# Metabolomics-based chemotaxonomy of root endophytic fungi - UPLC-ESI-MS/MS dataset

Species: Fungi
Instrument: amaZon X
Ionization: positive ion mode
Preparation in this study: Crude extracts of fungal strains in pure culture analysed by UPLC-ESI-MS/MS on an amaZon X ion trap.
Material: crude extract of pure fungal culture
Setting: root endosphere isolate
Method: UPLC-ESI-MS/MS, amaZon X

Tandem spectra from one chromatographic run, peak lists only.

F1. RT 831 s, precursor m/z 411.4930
strong (>30%): 269.1386 285.1539 287.1288 341.2001 393.2062
medium (5-30%): 191.0397 227.1442 231.1079 251.1378 267.0475 271.1714 286.1439 288.1431 354.1771

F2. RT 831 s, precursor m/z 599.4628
strong (>30%): 581.2426 582.5011
medium (5-30%): 282.2489 284.9504 342.3419 433.1941 433.4336 515.2832 553.2877 555.2153 556.2120 566.0219 580.3396 583.3992

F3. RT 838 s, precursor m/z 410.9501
strong (>30%): 285.1481
medium (5-30%): 189.0569 203.0547 217.0495 257.1597 267.1404 283.0872 284.1523 286.1727 321.1989 325.1711 339.1630 340.1339 353.2029

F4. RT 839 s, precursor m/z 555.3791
strong (>30%): 511.1705 512.2257 535.3514 537.3359 538.3120 538.9846
medium (5-30%): 313.1206 327.2286 377.0547 429.2521 467.1406 483.2719 497.3219 539.2972

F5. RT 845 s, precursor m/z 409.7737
strong (>30%): 172.0823 285.1121
medium (5-30%): 133.1188 189.0550 241.1062 267.1757 283.1795 286.1373 325.2079 339.1647 353.2333 363.2666 391.2141 392.2777

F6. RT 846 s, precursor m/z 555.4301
strong (>30%): 327.0921 467.1167 511.2787 537.3604 538.4052 539.0816
medium (5-30%): 177.0207 283.2360 379.2330 429.3061 470.4734 493.2990 525.0397 545.1812

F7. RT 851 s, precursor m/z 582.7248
strong (>30%): 294.2300
medium (5-30%): 247.1611 259.2623 274.1458 276.2676 277.2302 295.1641 479.3697 546.3926 547.3345 548.3738 564.3297 565.3750
weak (<5%): 288.0815

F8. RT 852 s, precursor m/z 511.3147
strong (>30%): 283.1511 327.1478 413.1724 447.2468 458.0753 467.2082 491.2808 493.1962 495.2225
medium (5-30%): 163.2092 385.2525 469.2742 492.3426 494.1397

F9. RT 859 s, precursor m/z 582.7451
strong (>30%): 294.2532 564.3459
medium (5-30%): 259.2452 264.2463 276.2764 295.2404 304.2040 469.2890 518.3804 519.3608 546.2985 547.3036 565.2931 566.4132

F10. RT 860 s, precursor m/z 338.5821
strong (>30%): 303.2672 321.2672 322.2783
medium (5-30%): 125.0971 135.1128 139.1198 149.1203 163.1441 191.1513 198.1617 205.1606 226.1864 240.1162 304.2668

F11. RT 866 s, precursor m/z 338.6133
strong (>30%): 303.2609 321.2728
medium (5-30%): 121.1149 123.1246 135.1449 137.1543 149.1169 163.0820 173.1216 177.1191 198.1192 263.2000 304.3047 322.2563

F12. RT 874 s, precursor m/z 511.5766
strong (>30%): 256.2473 283.1722 458.2209 465.2858 467.2363 495.2168
medium (5-30%): 229.2452 284.2094 327.1103 405.0855 449.1441 466.2565 469.2188 493.4135
